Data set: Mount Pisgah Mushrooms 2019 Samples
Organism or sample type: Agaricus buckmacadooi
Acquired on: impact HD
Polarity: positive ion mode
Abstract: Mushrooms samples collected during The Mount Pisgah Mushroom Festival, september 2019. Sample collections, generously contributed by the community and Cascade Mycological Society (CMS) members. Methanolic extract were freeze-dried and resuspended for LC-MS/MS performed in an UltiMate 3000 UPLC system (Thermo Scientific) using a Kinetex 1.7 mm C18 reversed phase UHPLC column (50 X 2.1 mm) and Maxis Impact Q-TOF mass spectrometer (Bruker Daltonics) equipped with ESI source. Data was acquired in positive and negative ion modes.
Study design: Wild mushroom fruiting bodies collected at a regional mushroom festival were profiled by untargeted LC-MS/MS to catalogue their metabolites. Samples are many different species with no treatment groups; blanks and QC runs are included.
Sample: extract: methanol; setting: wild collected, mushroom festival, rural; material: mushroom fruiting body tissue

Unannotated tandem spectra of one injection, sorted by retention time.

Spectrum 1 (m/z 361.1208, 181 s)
20-100%:
121.013, 157.042, 185.040, 199.044, 200.052, 213.048, 361.121
5-20%:
107.009, 108.016, 129.044, 158.046, 167.028, 186.044, 198.036, 203.052
0-5%:
128.036, 170.039, 184.054

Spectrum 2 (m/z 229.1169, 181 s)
20-100%:
185.051, 186.059, 229.117
5-20%:
146.037, 187.066
0-5%:
107.021, 108.017, 120.018, 133.027, 144.021, 145.051, 147.043, 159.045, 160.054, 169.055, 172.044, 173.050, 174.061, 188.071, 199.068, 200.076

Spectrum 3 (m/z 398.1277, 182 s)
20-100%:
122.034, 130.040, 136.037, 239.149, 268.094
5-20%:
84.998, 86.066, 108.017, 110.043, 116.043, 120.054, 129.077, 137.039, 145.027, 147.093, 148.038, 156.054, 165.106, 184.054, 198.062, 208.152, 210.073, 240.152, 241.082, 253.079, 257.159, 258.112, 267.090, 269.096, 308.124, 336.112, 341.103, 383.118, 396.148, 396.197, 398.129

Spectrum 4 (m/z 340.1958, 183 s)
20-100%:
127.006, 185.078, 223.128, 238.080
5-20%:
107.021, 108.017, 110.043, 121.014, 122.034, 125.999, 130.040, 137.082, 168.155, 177.073, 184.053, 186.081, 187.071, 196.058, 211.069, 225.085, 237.126, 238.130, 239.084, 250.083, 253.083, 257.125, 267.090, 268.094, 296.203, 322.108, 325.134, 338.141, 338.202
0-5%:
120.054, 229.115, 294.113

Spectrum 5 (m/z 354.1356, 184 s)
20-100%:
108.016, 227.065, 254.078
5-20%:
120.018, 121.013, 197.041, 239.066, 253.070, 255.081, 354.137
0-5%:
228.068, 308.127

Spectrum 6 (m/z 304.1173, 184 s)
20-100%:
200.076, 204.095, 245.077, 287.091
5-20%:
108.016, 120.055, 130.040, 158.038, 158.954, 162.044, 171.047, 175.066, 187.066, 201.081, 202.079, 214.092, 246.080, 257.151, 258.109, 259.093, 272.089, 288.095, 302.147
0-5%:
146.037, 172.055, 186.056, 189.083, 205.097, 216.096, 244.091, 304.114

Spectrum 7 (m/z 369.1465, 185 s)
20-100%:
108.016, 121.013, 238.082, 266.079, 321.124, 369.148
5-20%:
84.998, 93.004, 105.005, 107.009, 111.017, 122.017, 153.013, 173.050, 184.053, 188.026, 206.038, 211.069, 239.084, 267.081, 304.095, 322.126, 350.104, 367.167
0-5%:
109.021, 124.979, 185.077, 241.088

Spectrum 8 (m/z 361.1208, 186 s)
20-100%:
108.016, 121.013, 361.121
5-20%:
107.009, 111.017, 157.042
0-5%:
65.005, 93.004, 122.016, 129.043, 131.024, 134.035, 159.061, 170.039, 173.040, 185.040, 198.036, 199.044, 200.052, 201.084, 213.048, 214.069, 246.076, 252.105, 264.088, 359.183

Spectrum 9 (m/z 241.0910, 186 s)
20-100%:
110.043, 121.014, 167.049, 172.059, 180.058, 181.065, 184.055, 198.047, 216.061, 241.091
5-20%:
84.049, 91.023, 93.004, 107.020, 107.057, 108.017, 118.026, 119.059, 120.017, 130.040, 133.047, 139.049, 147.059, 152.061, 165.033, 168.057, 170.043, 182.071, 183.046, 185.062, 186.059, 199.068, 211.067, 238.081, 239.074, 239.158

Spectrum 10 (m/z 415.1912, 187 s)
20-100%:
86.066, 120.054, 121.012, 135.031, 148.053, 149.083, 159.069, 162.080, 195.094, 206.075, 209.111, 236.124, 249.051, 262.141, 263.146, 305.044, 356.131, 357.100, 387.091, 398.284, 415.191
5-20%:
108.017, 170.039, 175.065, 177.081, 184.054, 200.053, 234.109, 262.103, 277.048, 306.135, 307.140, 359.097, 368.272, 399.112, 413.205

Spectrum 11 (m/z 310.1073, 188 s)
20-100%:
265.083, 308.081
5-20%:
108.017, 120.054, 146.037, 211.070, 223.068, 237.084, 238.079, 244.129, 248.079, 264.099, 266.087, 293.093, 308.136, 310.109
0-5%:
107.020, 121.057

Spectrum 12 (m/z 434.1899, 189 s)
20-100%:
159.061, 162.000, 287.130
5-20%:
75.989, 99.051, 120.054, 121.011, 127.086, 129.041, 130.025, 146.073, 160.065, 161.057, 179.028, 184.054, 202.108, 233.043, 277.093, 346.109, 359.154, 432.158
0-5%:
143.988, 183.050, 184.095, 330.137

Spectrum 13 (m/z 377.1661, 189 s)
20-100%:
122.001, 159.062
5-20%:
84.013, 127.086, 130.025, 142.008, 160.065, 188.018
0-5%:
109.074

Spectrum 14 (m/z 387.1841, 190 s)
20-100%:
95.056, 130.040, 133.007, 146.037, 158.037, 175.066, 208.116, 213.062, 216.096, 231.073, 242.124, 249.085, 312.091, 326.108, 330.103, 341.176, 356.189, 372.115, 387.185
5-20%:
123.053, 132.019, 136.050, 160.053, 196.114, 210.130, 232.059, 255.099, 256.101, 269.137, 302.107, 313.096, 323.164, 327.111, 328.123, 357.193, 385.132

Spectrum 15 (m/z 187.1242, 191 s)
20-100%:
100.083, 103.927, 121.940, 131.937, 169.112, 187.124
5-20%:
62.895, 83.054, 98.067, 109.074, 115.026, 116.944, 118.040, 118.941, 121.004, 126.065, 127.096, 128.038, 130.039, 141.048, 143.051, 143.095, 163.012, 167.041, 172.019, 185.053
0-5%:
91.024, 126.103, 129.020, 132.056, 140.027, 144.056, 145.023, 147.030, 154.002

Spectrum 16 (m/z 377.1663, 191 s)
20-100%:
108.017, 121.013, 122.001, 130.040, 159.061, 174.046, 184.053, 201.083, 215.040, 259.095, 319.096, 335.105, 358.167, 375.139
5-20%:
84.013, 86.065, 95.031, 104.079, 107.021, 109.073, 116.043, 120.053, 127.087, 130.026, 151.016, 175.061, 185.052, 185.076, 187.047, 188.056, 200.072, 213.062, 252.063, 278.093, 286.141, 317.109

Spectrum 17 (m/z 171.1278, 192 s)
20-100%:
72.012, 83.054, 89.041, 171.128
5-20%:
115.027

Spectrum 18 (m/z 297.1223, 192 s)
20-100%:
107.009, 108.016, 121.013, 252.089
5-20%:
65.005, 93.004, 111.016, 122.016, 202.043, 220.055, 279.064, 295.097, 297.122

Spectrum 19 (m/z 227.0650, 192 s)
20-100%:
70.032, 167.039, 185.052, 194.146
5-20%:
125.081, 140.026, 152.121, 154.042, 168.042, 170.039, 182.041, 184.056, 186.056, 195.149, 197.065, 198.037, 213.061
0-5%:
110.043, 183.046, 227.065

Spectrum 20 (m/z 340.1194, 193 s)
20-100%:
108.017, 120.054, 121.013, 134.035, 171.128, 238.082, 241.081, 253.081, 267.091, 268.094, 340.121
5-20%:
103.026, 110.043, 130.041, 131.024, 146.037, 156.056, 156.115, 166.064, 168.154, 172.131, 183.050, 184.054, 198.062, 211.067, 223.126, 236.149, 252.076, 254.083, 280.095, 294.110, 295.131, 296.130, 307.190, 338.145, 338.183

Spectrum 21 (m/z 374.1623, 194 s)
20-100%:
197.065, 213.061, 226.070, 227.074, 228.084
5-20%:
121.013, 183.047, 184.054, 198.037, 211.045, 212.050, 214.065, 229.090, 371.114, 372.118
0-5%:
182.040, 185.063, 198.069

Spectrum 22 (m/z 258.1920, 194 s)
20-100%:
88.009, 95.031, 95.055, 98.066, 108.017, 116.080, 124.975, 130.040, 144.077, 165.048, 184.050, 197.042, 200.075, 202.080, 211.063, 213.086, 225.085, 256.088
5-20%:
86.029, 104.078, 109.024, 119.059, 120.018, 124.013, 137.022, 156.059, 157.046, 160.055, 166.052, 168.060, 169.048, 172.057, 176.074, 196.150, 201.081, 239.055

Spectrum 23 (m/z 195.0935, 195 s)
20-100%:
77.006, 94.012, 123.029
5-20%:
95.019, 105.016, 108.017, 109.024, 124.033, 193.151

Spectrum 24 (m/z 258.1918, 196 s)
20-100%:
88.009
5-20%:
98.067, 116.080, 144.078, 212.184
0-5%:
89.012

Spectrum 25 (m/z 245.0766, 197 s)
20-100%:
89.008, 135.031
5-20%:
77.007, 90.011, 95.021, 105.016, 107.021, 121.013, 137.010, 201.084, 213.049, 226.080, 245.077
0-5%:
199.067

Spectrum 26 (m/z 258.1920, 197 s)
20-100%:
88.009, 133.015, 201.048, 213.085, 248.089
5-20%:
81.003, 95.032, 95.056, 97.035, 98.067, 110.033, 116.080, 119.057, 120.019, 121.014, 124.013, 124.975, 144.078, 145.029, 145.079, 171.033, 177.080, 177.108, 184.055, 184.113, 187.064, 199.066, 200.074, 201.083, 202.052, 205.103, 212.183, 214.090, 230.076, 231.096, 256.099

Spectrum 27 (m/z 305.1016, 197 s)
20-100%:
200.076, 201.084, 245.077
5-20%:
107.021, 146.037, 148.039, 189.083, 191.098, 203.099, 214.093, 217.117, 245.112, 246.080, 259.094, 287.091, 287.126, 289.106, 303.116, 305.102
0-5%:
161.049

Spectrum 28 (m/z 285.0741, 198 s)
20-100%:
133.027, 147.032, 150.019, 226.082
5-20%:
120.018, 121.004, 122.033, 132.019, 134.032, 148.018, 148.036, 149.013, 151.027, 160.017, 243.061, 285.074
0-5%:
109.025, 175.029

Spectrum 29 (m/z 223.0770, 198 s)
20-100%:
91.024, 147.032
5-20%:
80.018, 119.034, 153.048, 180.060, 208.058
0-5%:
109.023, 148.036

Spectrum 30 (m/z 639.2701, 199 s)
20-100%:
184.054, 239.044, 257.056, 275.068, 439.158, 440.162
5-20%:
104.078, 116.043, 120.055, 129.077, 130.025, 156.054, 183.128, 231.060, 258.059, 276.071, 277.105, 441.164, 453.270, 577.267, 636.325, 637.332
0-5%:
86.065, 199.126, 211.127, 229.100, 296.091, 367.202, 532.311, 534.315, 578.271, 579.339, 636.246, 637.235

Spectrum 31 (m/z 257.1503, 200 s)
20-100%:
257.151
5-20%:
134.035, 199.068, 200.076, 201.083
0-5%:
107.021, 120.018, 120.054, 121.014, 132.056, 134.072, 146.037, 159.045, 160.054, 161.056, 171.036, 172.051, 173.053, 174.070, 183.072, 185.051, 186.060, 187.067, 188.085, 202.087, 213.085, 214.091, 215.100, 218.076, 227.102, 243.098

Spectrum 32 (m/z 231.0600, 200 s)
20-100%:
65.005, 81.003, 111.017, 121.013, 137.010, 231.060
5-20%:
93.004, 106.985, 109.001, 122.016, 127.012, 138.014, 142.041, 143.012, 157.042, 170.040, 188.057
0-5%:
155.047, 204.045

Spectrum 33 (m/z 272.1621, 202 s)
20-100%:
272.163
5-20%:
147.032, 175.066, 215.088
0-5%:
108.016, 127.007, 134.023, 135.030, 148.038, 160.051, 174.058, 176.070, 186.086, 214.081, 216.092, 228.097, 229.103

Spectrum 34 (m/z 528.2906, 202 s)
20-100%:
229.127, 269.161, 277.203, 351.244, 392.176, 423.280, 424.283, 431.214, 482.355, 483.358
5-20%:
95.031, 113.043, 149.109, 151.089, 154.988, 155.084, 173.000, 177.107, 179.123, 184.053, 195.119, 216.046, 227.111, 238.164, 259.192, 270.164, 278.207, 309.099, 349.132, 352.143, 352.247, 369.255, 374.164, 405.268, 474.257, 492.268

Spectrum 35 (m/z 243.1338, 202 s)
20-100%:
186.059, 243.134
5-20%:
94.036, 107.032, 108.017, 109.024, 110.043, 122.034, 146.037, 183.049, 184.032, 185.052, 187.066, 199.068, 201.006, 211.045, 216.030, 226.016
0-5%:
105.042, 118.039, 119.035, 120.019, 121.013, 147.044, 149.976, 154.045, 160.055, 161.019, 174.058, 188.075, 198.018, 198.071, 200.078, 213.085, 217.033, 224.056

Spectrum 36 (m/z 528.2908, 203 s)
20-100%:
229.127, 269.161, 277.203, 309.099, 351.244, 352.143, 392.176
5-20%:
109.074, 149.109, 151.089, 154.988, 155.084, 173.000, 173.097, 195.119, 196.115, 198.130, 216.046, 227.111, 230.131, 238.164, 259.191, 270.163, 278.207, 320.249, 334.132, 349.131, 352.248, 369.255, 370.155, 374.165, 423.280, 431.214, 474.258, 482.355, 492.268

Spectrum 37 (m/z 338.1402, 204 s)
20-100%:
108.016, 211.069, 235.071, 238.082, 293.128, 323.092, 336.169
5-20%:
91.024, 107.020, 120.018, 121.013, 134.036, 146.036, 147.034, 159.034, 172.055, 184.053, 187.068, 223.070, 224.077, 225.087, 235.107, 236.074, 237.085, 239.085, 245.042, 249.090, 251.102, 275.126, 277.085, 278.088, 281.083, 294.122, 295.095, 308.093, 335.165

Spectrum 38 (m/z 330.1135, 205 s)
20-100%:
108.017, 120.018, 121.013, 211.069, 264.099, 330.114
5-20%:
99.051, 109.021, 111.017, 130.041, 183.072, 184.056, 184.114, 200.146, 212.073, 216.096, 227.065, 254.198, 265.102, 310.225, 313.142, 314.201, 328.125, 328.191
0-5%:
81.002, 81.038, 104.021, 107.021, 107.057, 109.073, 196.056, 209.067, 236.067, 290.105, 312.241, 314.162

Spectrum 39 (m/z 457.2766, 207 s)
20-100%:
257.151, 397.242, 398.246
5-20%:
130.025, 140.083, 158.095, 258.154, 346.108, 457.276
0-5%:
147.053, 399.247

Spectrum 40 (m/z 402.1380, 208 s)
20-100%:
103.026, 107.021, 131.024, 156.116, 254.078, 326.108
5-20%:
79.022, 104.029, 108.018, 121.038, 132.026, 142.099, 149.037, 202.125, 227.065, 228.143, 253.072, 255.080, 327.108, 340.123, 341.105, 356.130, 399.287, 400.234, 402.139
0-5%:
105.043, 121.011, 184.055, 210.132, 211.113
